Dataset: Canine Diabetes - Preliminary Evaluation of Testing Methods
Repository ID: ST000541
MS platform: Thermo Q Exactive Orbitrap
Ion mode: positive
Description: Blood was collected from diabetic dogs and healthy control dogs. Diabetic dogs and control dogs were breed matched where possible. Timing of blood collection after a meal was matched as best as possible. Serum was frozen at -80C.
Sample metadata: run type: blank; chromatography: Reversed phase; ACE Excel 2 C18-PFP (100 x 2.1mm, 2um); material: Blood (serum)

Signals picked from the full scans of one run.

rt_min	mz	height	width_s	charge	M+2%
0.67	830.5886	2.5e5	2	-	-
0.67	888.5457	2.3e5	2	-	-
0.67	886.5483	1.7e5	2	1	-
0.67	758.5990	1.4e5	1	-	-
0.67	768.6309	1.4e5	1	-	-
0.67	956.5330	1.3e5	1	-	-
0.67	900.5729	1.3e5	1	-	-
0.67	673.6639	1.2e5	1	-	-
0.67	177.0607	1.1e5	1	-	-
0.67	611.6908	1.1e5	1	-	-
0.67	674.6622	1.1e5	1	-	-
0.67	705.6405	1.1e5	1	-	-
0.67	737.6346	9.9e4	1	-	-
0.67	733.6196	9.9e4	1	1	-
0.67	958.5286	8.9e4	1	-	-
0.67	574.7015	6.2e5	2	-	-
0.67	706.6382	3.2e5	2	-	-
0.67	828.5914	2.3e5	2	-	-
0.67	946.5056	1.8e5	2	-	-
0.67	824.5551	1.5e5	2	-	-
0.67	948.5012	1.4e5	2	-	-
0.67	882.5135	1.3e5	2	-	-
0.67	732.6218	1.3e5	1	-	-
0.67	333.8423	1.2e5	2	-	-
0.68	938.4724	2.2e5	2	-	-
0.68	729.6059	1.2e5	1	-	-
0.68	884.5336	9.2e4	1	-	-
0.68	781.5482	9.0e4	1	-	-
0.68	722.5909	8.8e4	1	-	-
0.68	694.6133	6.2e5	2	1	62
0.68	396.7885	5.8e5	2	-	-
0.68	704.6422	5.8e5	2	-	-
0.68	752.5721	5.5e5	2	1	77
0.68	580.6923	4.2e5	2	-	-
0.68	820.5597	3.8e5	2	-	-
0.68	822.5572	2.9e5	2	-	-
0.68	814.5246	2.7e5	1	-	-
0.68	804.4966	2.4e5	1	-	-
0.68	338.8298	1.9e5	2	-	-
0.68	928.4448	1.8e5	1	-	-
